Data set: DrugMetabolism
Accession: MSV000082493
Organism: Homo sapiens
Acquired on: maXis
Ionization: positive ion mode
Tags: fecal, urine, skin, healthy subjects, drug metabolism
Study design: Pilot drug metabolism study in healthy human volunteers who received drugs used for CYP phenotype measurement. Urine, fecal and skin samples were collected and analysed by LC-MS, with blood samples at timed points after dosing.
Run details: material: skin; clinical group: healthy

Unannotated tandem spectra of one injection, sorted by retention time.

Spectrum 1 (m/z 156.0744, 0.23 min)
83.0553	16
110.0663	500
114.0063	19
118.0253	16
120.0225	16
126.0251	17
128.0115	21
130.0543	17
133.0126	15
137.0235	19
147.0291	63
156.0743	999

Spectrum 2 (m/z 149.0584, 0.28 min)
84.0395	88
87.0386	17
89.0550	26
102.0503	116
105.0299	137
105.0494	24
106.0424	27
112.0242	19
130.0449	162
131.0523	24
134.0585	31
149.0560	999

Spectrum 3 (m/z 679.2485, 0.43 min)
213.0436	76
278.9539	76
337.1024	508
338.1054	241
365.1021	129
365.1352	999
365.9716	126
366.1359	356
429.4899	100
432.1190	94
456.9782	85
494.5340	79
542.5491	85
619.8066	85

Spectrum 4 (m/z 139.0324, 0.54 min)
88.9468	60
90.9428	52
97.0284	77
106.9594	47
110.0214	70
111.0004	87
121.0193	60
121.0373	67
123.0006	60
128.9599	47
129.0127	57
139.0327	999

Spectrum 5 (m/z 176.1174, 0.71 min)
128.0720	88
128.9406	94
133.9276	107
133.9449	75
138.9661	82
147.0424	69
157.0914	57
176.1167	999

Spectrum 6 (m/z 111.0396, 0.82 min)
86.9978	88
96.0054	171
99.0101	71
111.0413	999

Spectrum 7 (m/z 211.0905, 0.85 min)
105.0322	362
119.0517	83
123.0289	50
123.0437	73
149.0572	999
150.0572	166
176.9797	38
183.0577	43
187.0908	64
192.0635	47
196.0699	66

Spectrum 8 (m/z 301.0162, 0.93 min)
144.9783	72
169.0064	61
185.0782	140
186.0895	193
204.0311	107
205.0406	116
209.0527	96
214.9472	63
221.0576	999
222.0571	99
223.0592	154
246.0362	63
276.9956	74
299.1565	63

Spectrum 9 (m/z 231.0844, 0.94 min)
92.9750	545
106.0312	999
146.9156	666
158.0503	847
183.9844	514
186.9999	756
188.1147	636
204.8266	514
206.9801	787
209.0617	575
211.0708	787
215.0259	726

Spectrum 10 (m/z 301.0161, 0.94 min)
126.0387	37
153.0531	36
185.0865	82
186.0877	101
198.9707	30
203.0617	36
204.0325	55
205.0393	36
221.0566	999
222.0600	162
223.0592	94
274.9833	33
295.1456	31
301.0166	141

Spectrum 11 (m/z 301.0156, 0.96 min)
163.0765	39
185.0806	107
186.0301	35
186.0879	221
201.9633	43
201.9861	36
204.0316	87
213.9798	36
221.0572	999
222.0607	89
223.0534	287
241.0852	36
266.0198	39
301.0125	142

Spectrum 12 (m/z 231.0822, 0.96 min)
113.0226	89
113.9622	134
150.0767	114
152.0644	134
163.0250	134
164.0319	85
167.9617	89
179.0059	85
223.0559	104
231.0845	999

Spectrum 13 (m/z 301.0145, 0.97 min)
108.0433	36
157.0786	40
185.0803	92
186.0870	119
204.0352	37
221.0110	32
221.0570	999
222.0589	184
223.0568	102
224.1315	33
238.0173	33
299.0725	51
301.0136	143

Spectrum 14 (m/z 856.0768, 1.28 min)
233.0730	657
234.0807	95
235.0571	999
253.0551	61
471.9735	73
514.9844	68
542.5472	81
617.3730	61
622.0215	71
644.0149	616
644.1252	61
645.0212	88
645.0641	73
696.0428	76

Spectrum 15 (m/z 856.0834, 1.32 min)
156.0824	43
207.9765	43
233.0781	452
233.1160	54
235.0567	999
236.0694	142
263.1184	53
358.9430	46
502.3542	54
565.8801	46
582.0187	45
643.9218	73
644.0074	226
645.0158	69

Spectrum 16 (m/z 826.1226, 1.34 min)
188.0683	248
205.0949	219
206.1019	88
325.0754	55
333.9556	57
488.4273	70
534.0635	53
607.5583	59
621.9647	92
622.0275	999
622.0908	68
623.0111	111
643.9931	88
718.8182	63

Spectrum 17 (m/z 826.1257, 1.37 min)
115.0541	64
144.0770	80
188.0706	148
205.0961	283
392.8796	59
455.9859	73
540.0046	96
540.4424	55
622.0314	999
623.0271	265
644.0015	55
644.0478	52
701.8875	52
750.9403	62

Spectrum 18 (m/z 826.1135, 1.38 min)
188.0729	98
189.0740	55
205.0966	112
414.9822	73
442.3243	82
469.1205	55
528.9299	57
546.9858	80
616.7941	64
622.0287	999
623.0378	314
660.9090	89
662.5048	57
691.0659	82

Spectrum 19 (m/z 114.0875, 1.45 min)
90.9470	56
95.0446	59
100.9379	82
108.9534	94
109.0599	80
114.0877	999

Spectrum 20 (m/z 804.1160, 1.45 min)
167.0416	77
183.0958	999
232.9000	62
233.0807	77
521.1521	69
528.5200	92
549.7427	59
562.8953	62
622.0226	146
643.9647	59
644.0146	206
644.1664	72
722.9116	62
776.7646	62

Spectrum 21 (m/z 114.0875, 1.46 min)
90.9420	160
100.9366	41
108.9552	34
114.0872	999

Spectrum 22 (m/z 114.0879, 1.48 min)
90.9425	46
100.9409	24
108.9413	18
114.0876	999

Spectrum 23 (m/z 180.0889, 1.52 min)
101.9473	77
120.9807	86
140.9505	94
141.0770	115
143.1017	172
145.0683	97
157.0339	103
161.0519	137
162.0803	129
165.0964	92
167.0627	83
171.0859	927
178.0615	86
180.0870	999

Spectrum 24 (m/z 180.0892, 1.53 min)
127.0469	85
133.0665	34
139.0510	53
139.9636	44
140.9515	76
143.0959	54
145.0152	48
153.0707	51
162.0789	68
163.0835	46
171.0072	44
171.0842	999
173.0452	49
180.0888	559

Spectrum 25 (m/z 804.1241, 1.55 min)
183.0973	999
184.1009	122
466.0573	31
471.8831	32
513.0596	37
544.0234	34
554.0334	34
644.0115	183
645.0103	50

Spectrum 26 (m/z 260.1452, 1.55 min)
86.0788	216
100.9611	154
125.0941	222
132.1039	148
143.1073	999
144.1038	160
147.1148	185
171.0826	456
180.0924	734
201.1209	179
225.1443	154
227.9931	179
231.0275	216
243.0309	444

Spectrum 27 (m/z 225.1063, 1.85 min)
83.0136	75
113.0556	112
121.0601	95
141.9388	75
144.9611	92
149.0999	82
160.9827	85
177.9746	102
184.9608	140
190.9629	112
193.8271	109
203.0649	140
209.1493	119
225.1097	999

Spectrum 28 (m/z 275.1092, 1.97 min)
112.9918	58
120.0351	94
126.0848	94
156.0764	67
178.1662	107
183.0875	64
186.0558	85
199.0616	58
207.0468	58
220.9784	67
239.0694	55
256.0853	58
258.1639	67
275.1065	999

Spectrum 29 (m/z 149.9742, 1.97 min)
105.0279	56
106.0303	57
131.9975	30
146.0271	39
149.9736	999

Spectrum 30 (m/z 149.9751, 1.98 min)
105.0071	90
105.0264	229
107.0812	53
109.0592	53
116.9655	48
119.9334	45
122.0144	120
123.0468	66
126.0406	45
128.0186	58
133.9638	48
135.0448	64
138.0044	98
149.9738	999

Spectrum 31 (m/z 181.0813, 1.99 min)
90.9438	110
125.0573	115
130.9996	135
133.0224	67
141.9159	60
141.9671	67
148.0566	82
157.9904	87
158.0354	87
159.9676	496
165.0495	174
165.0883	90
173.0440	60
181.0814	999

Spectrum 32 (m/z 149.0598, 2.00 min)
105.0274	119
106.0830	45
130.0409	25
149.0566	999

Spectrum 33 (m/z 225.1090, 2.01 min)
105.0309	57
123.0768	80
141.9685	72
147.0108	100
151.1142	80
158.9932	80
179.1178	66
180.0388	52
191.1351	57
192.0340	115
195.9465	89
201.9914	77
225.1075	999

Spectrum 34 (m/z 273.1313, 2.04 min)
125.0597	76
129.0882	49
153.0634	67
159.0777	81
160.0746	69
185.0060	58
213.0893	54
215.0858	316
216.0908	125
227.0020	52
229.0016	52
237.1090	49
245.0645	49
273.1292	999

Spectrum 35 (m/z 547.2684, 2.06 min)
193.0797	36
233.0707	103
241.0713	39
257.1654	38
337.1044	999
338.1069	264
339.1134	113
364.7957	52
370.0806	47
373.1298	56
375.9923	42
424.7072	36
545.1804	55
547.2686	100

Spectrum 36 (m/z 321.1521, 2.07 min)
85.0270	82
97.0622	79
149.0078	88
207.0586	97
209.0296	82
262.0601	94
275.0707	85
279.1133	82
288.0945	91
301.1220	101
303.0502	88
303.1390	823
304.1393	308
321.1508	999

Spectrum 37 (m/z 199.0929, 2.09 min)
91.0495	82
97.0513	79
99.0369	96
99.0555	96
113.9535	82
128.9469	72
129.9577	103
138.0651	103
152.0800	92
163.0712	99
175.9748	75
181.0782	92
183.1125	92
199.0911	999

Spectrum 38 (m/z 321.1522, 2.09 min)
191.0703	61
205.0015	65
206.9933	46
218.0688	70
252.0766	51
252.1083	48
259.1186	51
286.9887	55
289.9739	61
303.1400	641
304.1459	65
313.1258	59
319.1423	211
321.1516	999

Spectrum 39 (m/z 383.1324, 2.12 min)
102.0154	78
181.0172	113
183.0278	94
185.0482	75
207.0639	85
208.0982	122
221.0625	110
225.0454	88
260.0697	85
282.0842	125
295.1145	97
347.1111	88
359.2065	113
383.1288	999

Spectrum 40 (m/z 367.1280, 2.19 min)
123.1105	52
163.0259	49
169.1317	44
187.1306	67
217.0401	39
233.0692	60
251.0787	34
252.0890	36
277.0925	43
295.1021	45
321.1217	487
322.1221	63
365.1356	999
365.1875	47

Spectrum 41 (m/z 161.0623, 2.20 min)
105.0299	35
107.9367	19
120.0300	32
135.9411	16
138.0398	28
139.0441	97
139.9778	21
143.1032	26
148.0549	129
151.0648	31
161.0616	999

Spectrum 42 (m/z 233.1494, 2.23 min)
105.0296	111
115.0471	247
154.1179	116
171.0625	76
172.1321	93
186.1159	76
187.0132	65
196.7742	70
200.0576	68
207.0594	70
210.0488	88
216.0276	103
221.0411	83
233.1489	999

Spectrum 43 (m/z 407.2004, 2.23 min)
122.0382	76
125.0545	76
133.0772	79
161.0563	106
165.0492	76
183.1049	79
185.0447	76
209.0941	98
213.0751	246
257.0374	98
347.1681	999
348.1736	126
369.1034	104
404.2444	79

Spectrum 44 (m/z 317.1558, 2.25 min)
85.0242	30
99.0388	33
102.0579	47
105.0307	85
121.0661	30
149.0570	999
149.0933	34
150.0627	117
197.0789	112
251.0953	73
259.1142	621
260.1140	66
263.0899	147
317.1572	965

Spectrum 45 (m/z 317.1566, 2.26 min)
102.0874	183
105.0283	93
143.0359	41
149.0569	999
150.0602	116
184.1332	41
207.0757	40
209.0791	57
228.1012	37
259.1174	61
273.0871	47
281.1132	47
292.0647	52
317.1556	212

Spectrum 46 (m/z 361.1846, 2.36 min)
163.0759	120
164.0847	75
181.0476	186
201.2419	125
203.0643	75
207.0878	104
233.0858	85
238.0883	83
241.0017	88
257.1449	96
303.1418	392
315.0845	120
359.2037	91
361.1827	999

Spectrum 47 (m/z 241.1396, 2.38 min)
108.0706	42
111.0753	84
126.0531	70
127.9851	42
155.9664	47
182.9769	40
195.1352	56
201.1004	67
203.0920	42
223.1072	130
223.1358	53
234.9886	42
238.0081	40
241.1409	999

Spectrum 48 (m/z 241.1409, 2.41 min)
79.0509	86
94.0609	101
99.0398	127
141.9537	149
163.0734	92
174.9370	86
181.1171	89
192.0581	101
203.0830	86
205.1199	86
207.1291	143
225.1118	92
234.1064	130
241.1388	999

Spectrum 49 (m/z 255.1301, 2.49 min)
89.0543	85
113.0563	81
145.0943	100
149.0889	85
176.1104	85
193.0464	128
194.0868	113
195.0975	999
196.0992	110
215.0623	138
232.1110	116
235.0892	100
237.1100	128
255.1310	138

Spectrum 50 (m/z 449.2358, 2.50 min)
155.1022	23
237.1267	39
245.9499	19
261.1055	24
279.1149	19
281.0861	29
352.1313	22
361.2114	21
389.0998	19
391.1917	173
395.1896	24
398.1214	19
447.1735	34
449.2349	999

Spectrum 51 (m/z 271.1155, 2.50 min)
109.0606	60
165.0870	77
191.0720	77
215.0591	60
215.1273	99
225.1445	92
233.0775	58
247.0316	63
252.1250	58
259.0790	56
264.9929	60
265.0437	68
269.1164	58
271.1141	999

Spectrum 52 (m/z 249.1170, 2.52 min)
113.0296	90
138.0622	84
157.0750	87
160.9906	84
167.1077	138
175.0975	84
187.0735	170
197.0164	164
207.0513	93
213.1251	161
227.1065	167
229.1059	109
233.0693	103
249.1166	999

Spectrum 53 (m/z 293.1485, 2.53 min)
90.0624	147
125.0570	69
179.0687	90
180.0882	93
184.9740	117
190.0141	72
193.1548	72
203.1320	72
214.0834	78
225.0331	126
231.0432	72
256.1510	72
276.1597	93
293.1468	999

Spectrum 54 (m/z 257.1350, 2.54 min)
86.0915	78
111.0742	131
125.1008	70
151.0727	83
163.0760	67
163.1045	78
174.0766	117
221.1192	70
227.0953	70
234.1015	72
237.0589	67
239.1467	81
239.1669	72
257.1324	999

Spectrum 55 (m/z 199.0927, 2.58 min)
85.0987	117
91.0489	78
95.0791	70
107.0811	83
123.1156	67
125.0584	75
137.0973	125
152.9639	89
154.9529	67
167.0584	83
174.9881	95
176.9735	78
183.0945	114
199.0911	999

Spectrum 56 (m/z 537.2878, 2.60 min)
163.0707	40
168.0750	59
181.0477	294
199.0600	46
249.1138	72
252.1345	55
337.1041	95
343.0994	46
385.1236	40
409.0779	42
479.2424	91
480.2484	43
535.1390	224
537.2910	999

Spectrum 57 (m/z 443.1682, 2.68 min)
123.0388	122
159.1190	104
198.1215	95
247.1320	154
279.0540	110
319.1194	104
339.0922	113
391.1680	95
411.1751	104
425.7724	98
440.2385	116
441.1785	104
441.2422	148
443.1662	999

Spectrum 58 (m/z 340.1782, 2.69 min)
81.0607	19
121.0612	18
129.0494	23
137.0614	16
163.0714	66
181.0505	72
199.0569	14
241.0883	18
263.1072	16
266.1122	20
277.1060	17
315.1216	14
338.1086	157
340.1779	999

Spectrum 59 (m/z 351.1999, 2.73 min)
89.0543	159
132.0818	53
133.0824	144
144.0758	209
166.0890	72
167.0676	78
176.0809	84
194.9946	63
247.0342	59
310.0878	999
311.0895	81
319.0919	177
333.1702	59
349.1629	125

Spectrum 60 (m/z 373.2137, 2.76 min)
89.0532	999
124.0378	119
133.0828	689
134.0863	110
144.0751	607
149.0602	175
155.0976	135
166.0879	643
177.1082	454
188.1028	310
217.1256	107
221.1427	158
301.0677	116
328.0151	178
